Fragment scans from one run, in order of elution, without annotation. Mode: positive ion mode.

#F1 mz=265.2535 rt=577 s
  265.251 / 100
  247.243 / 23
  135.121 / 21
  97.104 / 13
  248.250 / 9
  116.990 / 9
  151.135 / 9
  192.185 / 8
  111.085 / 7
  84.090 / 6
  108.086 / 6
  151.151 / 6
  124.088 / 5
  151.111 / 5
  95.080 / 5
  125.134 / 5
  251.982 / 5
  111.102 / 5
  125.068 / 4
  246.149 / 4
  109.103 / 4

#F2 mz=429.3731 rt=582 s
  429.371 / 100
  165.091 / 67
  427.304 / 24
  205.120 / 18
  163.113 / 15
  191.106 / 12
  219.135 / 7
  177.090 / 7
  149.095 / 7
  95.087 / 6
  175.112 / 6
  164.087 / 6
  233.149 / 6
  166.095 / 5
  167.075 / 5
  275.203 / 5
  190.103 / 4
  206.130 / 4
  201.132 / 4
  135.080 / 4
  137.095 / 4
  188.092 / 4

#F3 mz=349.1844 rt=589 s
  349.181 / 100
  347.346 / 33
  292.271 / 11
  145.106 / 10
  179.087 / 8
  347.171 / 7

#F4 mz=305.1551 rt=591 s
  305.157 / 100
  249.241 / 18
  303.132 / 12
  113.061 / 10
  109.099 / 8
  137.117 / 8
  261.204 / 7
  131.085 / 5
  135.080 / 5
  303.233 / 5
  80.048 / 5

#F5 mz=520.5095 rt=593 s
  264.270 / 100
  520.514 / 58
  265.275 / 20
  282.278 / 18
  479.331 / 12
  518.347 / 11
  517.337 / 11
  252.282 / 8
  504.511 / 6
  480.322 / 6
  502.495 / 6
  165.167 / 4
  87.054 / 4
  135.107 / 4
  500.453 / 4
  475.228 / 4
  107.085 / 4
  236.228 / 3
  263.761 / 3
  431.357 / 3
  201.000 / 3
  237.243 / 3

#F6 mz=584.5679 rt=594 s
  566.555 / 100
  298.310 / 91
  567.557 / 64
  280.300 / 53
  324.293 / 39
  582.858 / 31
  299.317 / 27
  549.547 / 27
  548.539 / 24
  306.279 / 24
  582.360 / 23
  81.071 / 21
  97.103 / 17
  265.249 / 16
  301.214 / 14
  340.319 / 14
  316.326 / 14
  268.266 / 13
  316.286 / 13
  112.014 / 11
  582.294 / 11
  568.423 / 10

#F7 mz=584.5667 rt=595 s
  584.562 / 100
  566.550 / 52
  306.278 / 49
  280.300 / 33
  548.539 / 25
  324.290 / 25
  567.557 / 24
  298.311 / 19
  268.265 / 11
  581.480 / 10
  582.474 / 10
  582.871 / 10
  582.349 / 9
  303.224 / 8
  316.314 / 8
  281.280 / 7
  268.297 / 6
  347.314 / 6
  582.575 / 6
  582.285 / 6
  81.071 / 6
  222.176 / 6

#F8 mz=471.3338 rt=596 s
  471.330 / 100
  469.315 / 12
  115.087 / 9
  369.104 / 7
  161.094 / 7
  277.206 / 6
  401.149 / 6
  211.145 / 5
  125.134 / 5
  429.035 / 5
  135.117 / 5
  395.369 / 5
  265.253 / 4
  279.958 / 4
  365.210 / 4

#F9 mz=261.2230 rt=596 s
  149.005 / 100
  201.167 / 97

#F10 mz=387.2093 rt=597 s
  385.258 / 100
  342.192 / 46
  385.292 / 45
  341.198 / 41
  385.176 / 35
  264.775 / 27
  168.071 / 25
  217.973 / 20
  283.152 / 18
  371.232 / 16
  370.349 / 15

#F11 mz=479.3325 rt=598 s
  98.984 / 100
  476.291 / 34
  124.941 / 25
  347.107 / 24
  111.116 / 22
  223.049 / 20
  450.418 / 20
  202.220 / 19
  80.949 / 18
  412.067 / 17
  421.212 / 17
  364.192 / 16
  436.986 / 16
  422.280 / 15
  477.427 / 15
  242.287 / 13
  283.180 / 13
  394.965 / 13
  459.424 / 13
  267.176 / 12

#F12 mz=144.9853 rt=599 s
  121.966 / 100
  144.983 / 22
  131.963 / 21
  118.088 / 4
  123.964 / 4
  102.074 / 3

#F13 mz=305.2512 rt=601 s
  303.104 / 100
  303.147 / 64
  305.247 / 62
  95.086 / 60
  163.149 / 57
  223.126 / 53
  80.950 / 51
  113.056 / 51
  289.261 / 47
  257.154 / 40
  303.310 / 40
  193.120 / 34

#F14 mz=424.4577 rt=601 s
  379.308 / 100
  200.198 / 76
  107.069 / 54
  201.199 / 54
  223.119 / 51
  363.155 / 51
  195.119 / 46
  422.219 / 44
  223.002 / 36
  378.323 / 34
  231.153 / 31
  313.340 / 31

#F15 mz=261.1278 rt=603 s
  261.129 / 100
  244.162 / 7
  245.193 / 5
  259.110 / 4

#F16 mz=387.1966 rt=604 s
  387.199 / 100
  385.256 / 21
  341.189 / 12
  283.155 / 6
  385.293 / 5
  277.889 / 4
  275.104 / 4
  270.937 / 4
  328.041 / 3
  299.150 / 3
  385.364 / 3
  198.086 / 3
  385.212 / 3
  370.053 / 2

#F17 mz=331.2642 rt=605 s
  329.156 / 100
  133.101 / 16
  121.100 / 13
  329.208 / 9
  289.305 / 9
  329.303 / 8
  207.142 / 8
  189.166 / 7
  165.126 / 6
  283.177 / 6
  284.161 / 6
  203.177 / 6
  269.141 / 5
  195.135 / 5
  283.154 / 5

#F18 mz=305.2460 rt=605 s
  305.249 / 100
  303.144 / 55
  287.238 / 51
  138.898 / 35
  90.974 / 34
  80.050 / 32
  202.111 / 29
  303.104 / 28
  199.866 / 25
  221.152 / 21
  123.116 / 20

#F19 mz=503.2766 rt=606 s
  503.282 / 100
  457.273 / 16
  501.349 / 14
  386.149 / 7
  137.140 / 7
  501.299 / 7
  460.269 / 6
  165.086 / 4
  234.135 / 4
  171.131 / 4
  187.078 / 4
  331.226 / 4
  444.303 / 4
  357.192 / 4
  315.940 / 3
  501.471 / 3
  183.043 / 3
  335.973 / 3
  413.416 / 3

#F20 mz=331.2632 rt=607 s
  329.158 / 100
  119.087 / 26
  329.230 / 20
  243.084 / 14
  161.139 / 12
  135.121 / 11
  329.007 / 10
  165.110 / 9
  93.071 / 9
  258.196 / 8
  283.151 / 8
  175.146 / 7
  289.033 / 7
  98.984 / 7
  255.166 / 7
  147.116 / 6
  167.097 / 6
  286.147 / 6
  181.123 / 6
  80.949 / 5
  284.299 / 5

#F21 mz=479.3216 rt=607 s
  479.326 / 100
  420.277 / 10
  326.381 / 10
  475.676 / 8
  431.361 / 8
  124.943 / 8
  195.137 / 7
  420.234 / 7
  309.105 / 6
  311.138 / 6
  177.115 / 6
  233.177 / 6
  127.078 / 6
  347.132 / 6
  293.803 / 5
  416.249 / 5
  311.179 / 5
  456.994 / 5
  155.003 / 5
  435.374 / 5
  477.081 / 4
  465.372 / 4

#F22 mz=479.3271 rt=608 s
  479.322 / 100
  98.985 / 9
  311.137 / 8
  477.301 / 6
  81.073 / 5
  267.174 / 4
  365.213 / 4
  268.181 / 4
  477.220 / 3
  477.272 / 3
  353.265 / 3
  124.941 / 3
  259.177 / 3
  345.207 / 3
  257.197 / 3

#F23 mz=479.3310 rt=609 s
  479.325 / 100
  98.985 / 18
  476.290 / 15
  111.081 / 12
  465.384 / 10
  219.145 / 8
  152.046 / 8
  381.321 / 8
  121.100 / 7
  195.172 / 7
  466.202 / 7
  477.393 / 7
  247.240 / 6
  205.196 / 5
  311.133 / 5
  312.138 / 5
  346.973 / 5
  133.083 / 5

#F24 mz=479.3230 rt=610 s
  479.326 / 100
  89.032 / 11
  372.090 / 8
  252.876 / 7
  270.221 / 7
  116.998 / 6
  477.287 / 6
  359.228 / 6
  226.218 / 6
  301.143 / 5
  431.344 / 5
  307.234 / 5
  435.353 / 5
  268.157 / 4
  311.139 / 4
  476.244 / 4
  412.998 / 4

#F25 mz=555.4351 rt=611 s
  555.435 / 100
  553.347 / 43
  273.178 / 27
  327.224 / 18
  278.284 / 12
  157.125 / 9
  290.701 / 9
  553.266 / 9
  87.043 / 9
  553.476 / 9
  553.839 / 9
  311.284 / 8
  203.126 / 8
  553.169 / 7
  252.273 / 7
  188.861 / 7
  534.523 / 7
  321.157 / 7
  405.984 / 7
  507.245 / 7
  170.079 / 6
  553.572 / 6

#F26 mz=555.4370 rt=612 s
  555.439 / 100
  327.227 / 60
  273.182 / 54
  328.232 / 15
  87.043 / 12
  553.346 / 9
  274.185 / 8
  553.844 / 8
  299.194 / 7
  301.211 / 7
  534.527 / 6
  535.543 / 6
  553.288 / 5
  433.191 / 5
  329.234 / 5
  291.201 / 4
  553.471 / 4
  264.267 / 3
  102.131 / 3
  203.107 / 3
  223.062 / 3
  279.230 / 3

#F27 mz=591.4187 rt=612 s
  555.437 / 100
  273.178 / 30
  589.361 / 23
  589.390 / 21
  80.947 / 20
  327.232 / 19
  588.556 / 16
  533.455 / 13
  556.432 / 10
  589.506 / 9
  589.434 / 9
  421.458 / 8
  262.157 / 8
  369.092 / 7
  274.187 / 7
  136.083 / 6
  95.084 / 6
  82.947 / 6
  93.069 / 5
  264.238 / 5
  588.381 / 5
  588.495 / 5

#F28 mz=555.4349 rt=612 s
  555.437 / 100
  327.226 / 48
  273.180 / 35
  328.228 / 9
  301.210 / 7
  299.193 / 5
  553.332 / 5
  553.850 / 4
  329.229 / 4
  553.476 / 3
  238.256 / 3
  264.268 / 3
  552.356 / 3
  553.269 / 3
  427.769 / 3
  273.141 / 2
  296.196 / 2
  346.316 / 2
  245.009 / 2
  253.214 / 2
  533.809 / 2
  139.073 / 2

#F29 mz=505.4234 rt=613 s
  505.424 / 100
  503.288 / 67
  457.280 / 8
  399.243 / 7
  193.196 / 4
  503.215 / 4
  247.240 / 3
  268.308 / 3
  99.077 / 3
  487.818 / 3
  502.348 / 3
  253.179 / 3
  191.144 / 3
  253.100 / 3
  333.282 / 3
  317.158 / 2
  433.270 / 2
  400.240 / 2
  198.139 / 2
  458.288 / 2
  502.292 / 2
  460.283 / 2

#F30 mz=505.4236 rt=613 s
  505.423 / 100
  503.281 / 30
  399.233 / 7
  457.284 / 6
  246.749 / 3
  137.099 / 3
  488.491 / 3
  503.202 / 2
  502.281 / 2
  223.173 / 2
  463.423 / 2
  305.254 / 2
  502.475 / 2
  407.190 / 2
  387.175 / 1
  371.242 / 1

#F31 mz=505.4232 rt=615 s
  505.423 / 100
  503.278 / 69
  457.282 / 13
  503.407 / 6
  503.142 / 5
  399.240 / 5
  197.784 / 4
  259.169 / 3
  389.191 / 3
  501.732 / 3
  503.446 / 3
  447.263 / 3
  387.200 / 3
  411.262 / 3
  198.083 / 2
  357.263 / 2
  195.138 / 2
  411.316 / 2
  437.201 / 2
  502.489 / 2
  476.476 / 2

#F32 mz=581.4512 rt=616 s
  581.455 / 100
  327.227 / 61
  299.197 / 38
  328.233 / 16
  300.200 / 8
  256.164 / 5
  229.147 / 5
  579.449 / 5
  133.100 / 4
  282.278 / 4
  227.203 / 4
  95.082 / 4
  157.125 / 3
  278.283 / 3
  156.086 / 3
  300.155 / 3
  521.318 / 3
  411.006 / 3
  420.171 / 3
  333.311 / 3
  297.839 / 3
  312.190 / 3

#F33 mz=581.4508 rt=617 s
  581.453 / 100
  327.230 / 60
  299.194 / 41
  328.227 / 13
  300.200 / 10
  579.479 / 10
  327.295 / 8
  263.237 / 7
  579.358 / 7
  243.176 / 7
  302.175 / 5
  579.438 / 5
  79.052 / 5
  196.136 / 5
  235.237 / 5
  299.247 / 5
  579.812 / 5
  153.057 / 4
  166.098 / 4
  207.176 / 4
  512.972 / 4
  128.136 / 4

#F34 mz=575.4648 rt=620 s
  575.468 / 100
  265.179 / 43
  573.361 / 41
  567.324 / 9
  266.180 / 8
  391.155 / 6
  485.330 / 6
  255.960 / 6
  173.074 / 5
  97.100 / 5
  531.305 / 5
  309.280 / 5
  321.239 / 5
  507.422 / 5
  439.381 / 4
  573.849 / 4
  296.294 / 4
  470.289 / 4
  527.348 / 4
  133.087 / 4
  536.839 / 4
  252.977 / 3

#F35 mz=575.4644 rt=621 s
  575.471 / 100
  265.178 / 38
  573.358 / 30
  266.182 / 17
  573.408 / 15
  400.384 / 7
  508.031 / 7
  527.365 / 7
  150.138 / 7
  179.149 / 7
  215.088 / 7
  532.403 / 7
  534.324 / 7
  109.105 / 6
  225.260 / 6
  329.201 / 6
  217.128 / 6
  266.108 / 6
  299.206 / 6
  358.363 / 6
  572.025 / 6
  290.250 / 5

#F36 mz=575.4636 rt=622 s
  575.465 / 100
  265.180 / 27
  573.367 / 21
  309.298 / 6
  89.064 / 5
  572.510 / 5
  527.352 / 4
  266.188 / 4
  560.526 / 4
  417.764 / 3
  177.888 / 3
  335.267 / 3
  428.378 / 3
  267.184 / 3
  179.178 / 3
  227.202 / 3
  573.225 / 2
  529.347 / 2
  555.521 / 2
  469.306 / 2
  500.441 / 2
  571.415 / 2

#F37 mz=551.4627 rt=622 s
  551.468 / 100
  157.121 / 11
  183.177 / 11
  296.305 / 11
  118.088 / 10
  203.128 / 10
  386.061 / 9
  293.257 / 8
  90.063 / 8
  549.274 / 8
  491.292 / 7
  417.178 / 7
  111.080 / 6
  549.486 / 6
  530.957 / 6
  199.176 / 6
  223.060 / 6
  440.172 / 6
  533.691 / 6
  548.344 / 5

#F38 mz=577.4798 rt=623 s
  577.481 / 100
  575.465 / 88
  265.181 / 33
  575.378 / 23
  299.198 / 23
  574.364 / 12
  575.629 / 10
  575.875 / 9
  147.121 / 7
  263.240 / 6
  245.225 / 6
  575.326 / 6
  296.297 / 6
  325.206 / 6
  281.244 / 6
  224.936 / 5
  185.162 / 5
  283.267 / 5
  229.913 / 5
  327.235 / 4
  527.495 / 4
  93.069 / 4

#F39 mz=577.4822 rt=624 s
  577.481 / 100
  265.182 / 32
  575.463 / 27
  575.380 / 17
  325.210 / 11
  299.195 / 7
  167.145 / 7
  175.149 / 6
  229.144 / 5
  111.120 / 5
  301.210 / 5
  144.079 / 4
  297.276 / 4
  536.056 / 4
  233.106 / 4
  259.235 / 4
  293.216 / 4
  575.808 / 4
  225.187 / 4
  338.106 / 4
  371.941 / 4
  266.178 / 3

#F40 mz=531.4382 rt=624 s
  531.442 / 100
  332.276 / 11
  283.267 / 10
  331.277 / 9
  529.370 / 8
  529.396 / 8
  211.140 / 6
  207.171 / 6
  362.164 / 5
  430.371 / 5
  278.143 / 4
  280.253 / 4
  526.019 / 4
  528.456 / 4
  426.793 / 4

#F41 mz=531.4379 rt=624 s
  531.438 / 100
  529.400 / 9
  528.464 / 7
  529.333 / 6
  84.081 / 5
  331.250 / 5
  485.291 / 5
  332.260 / 4
  269.190 / 4
  525.966 / 4
  293.162 / 4
  375.156 / 4
  528.814 / 4
  529.457 / 4
  296.806 / 3
  485.320 / 3
  528.392 / 3
  383.729 / 3
  373.694 / 3
  393.295 / 3
  511.454 / 2

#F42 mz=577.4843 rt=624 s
  577.477 / 100
  575.466 / 56
  265.177 / 25
  575.374 / 20
  575.412 / 18
  299.195 / 15
  325.211 / 11
  263.232 / 10
  575.309 / 8
  111.116 / 5
  197.149 / 5
  528.358 / 5
  341.351 / 5
  574.359 / 5
  443.355 / 5
  256.203 / 4
  266.182 / 4
  327.229 / 4
  95.084 / 4
  149.135 / 4
  112.121 / 4
  137.096 / 4

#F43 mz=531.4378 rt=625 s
  531.433 / 100
  528.310 / 9
  529.335 / 8
  470.307 / 8
  529.013 / 7
  331.262 / 6
  179.182 / 6
  415.280 / 5
  512.604 / 5
  249.183 / 5
  471.486 / 5
  512.418 / 5
  528.401 / 5
  284.266 / 4
  247.861 / 4

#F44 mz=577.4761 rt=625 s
  577.478 / 100
  575.369 / 33
  575.463 / 33
  325.211 / 19
  574.384 / 11
  265.176 / 10
  153.131 / 8
  575.513 / 7
  283.257 / 7
  152.150 / 7
  313.260 / 5
  569.065 / 5
  456.271 / 5
  279.228 / 5
  301.210 / 5
  575.222 / 5
  327.196 / 5
  284.267 / 5
  267.183 / 4
  528.359 / 4
  415.331 / 4
  239.178 / 4

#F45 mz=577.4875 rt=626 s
  577.483 / 100
  575.378 / 49
  575.457 / 28
  325.219 / 11
  574.377 / 10
  301.217 / 9
  87.047 / 6
  221.226 / 6
  527.479 / 6
  554.302 / 6
  275.017 / 6
  299.199 / 6
  326.215 / 6
  127.112 / 5
  242.284 / 5
  219.217 / 5
  263.226 / 5
  575.315 / 5
  246.228 / 5
  265.179 / 5
  487.357 / 5
  166.128 / 5

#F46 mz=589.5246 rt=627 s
  306.280 / 100
  307.262 / 91
  586.486 / 89
  324.289 / 68
  587.491 / 52
  308.287 / 27
  589.520 / 20
  587.416 / 20
  83.087 / 18
  95.091 / 15
  289.249 / 13
  290.255 / 12
  325.305 / 12
  151.151 / 10
  137.131 / 9
  205.159 / 9
  571.502 / 9
  585.480 / 8
  283.260 / 7
  303.230 / 6
  586.805 / 6
  125.134 / 6

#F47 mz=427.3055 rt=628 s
  427.306 / 100
  425.290 / 12
  164.959 / 8
  90.977 / 8
  387.232 / 7
  165.056 / 6
  289.258 / 5
  425.358 / 4
  425.441 / 4

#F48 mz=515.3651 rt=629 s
  512.501 / 100
  513.334 / 63
  469.310 / 60
  513.422 / 60
  283.270 / 58
  257.269 / 56
  256.767 / 52
  513.503 / 52
  167.069 / 48
  243.166 / 44
  257.244 / 42
  470.310 / 42
  411.291 / 40
  256.252 / 39
  513.379 / 37
  513.549 / 37
  227.204 / 34
  447.253 / 34
  260.277 / 31
  311.181 / 29
  512.603 / 27
  186.093 / 26

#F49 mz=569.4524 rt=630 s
  569.452 / 100
  327.230 / 31
  548.541 / 19
  287.198 / 17
  264.268 / 10
  282.285 / 9
  310.313 / 8
  185.162 / 7
  567.577 / 7
  567.397 / 7
  264.237 / 7
  312.305 / 7
  567.351 / 6
  567.296 / 6
  288.204 / 6
  519.273 / 6
  247.249 / 5
  289.152 / 5
  155.111 / 5
  507.287 / 5
  87.044 / 5
  311.315 / 5

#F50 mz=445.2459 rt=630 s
  445.243 / 100
  399.237 / 22
  443.336 / 19
  443.300 / 15
  442.357 / 6
  361.161 / 5
  253.147 / 5
  295.195 / 4
  360.031 / 4
  305.224 / 4
  442.441 / 4
  401.187 / 3

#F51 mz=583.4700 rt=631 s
  581.448 / 100
  583.467 / 75
  325.214 / 62
  581.285 / 46
  303.223 / 30
  301.213 / 29
  306.276 / 24
  184.170 / 22
  282.276 / 20
  559.876 / 20
  326.216 / 19
  537.540 / 16
  493.526 / 14
  299.316 / 14
  456.011 / 13
  372.231 / 12
  311.284 / 11
  111.120 / 11
  121.094 / 11
  271.110 / 11
  402.246 / 11
  301.161 / 11

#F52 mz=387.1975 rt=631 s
  387.200 / 100
  385.254 / 27
  341.195 / 13
  385.290 / 13
  385.475 / 5
  80.949 / 5
  342.210 / 4
  340.218 / 3

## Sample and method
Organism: Homo sapiens
Instrument: maXis impact HD
Study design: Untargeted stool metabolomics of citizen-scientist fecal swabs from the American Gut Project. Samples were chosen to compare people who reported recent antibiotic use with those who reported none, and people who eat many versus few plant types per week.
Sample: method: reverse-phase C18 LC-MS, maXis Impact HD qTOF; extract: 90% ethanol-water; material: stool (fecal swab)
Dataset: American Gut Phase 1 - Metabolomics
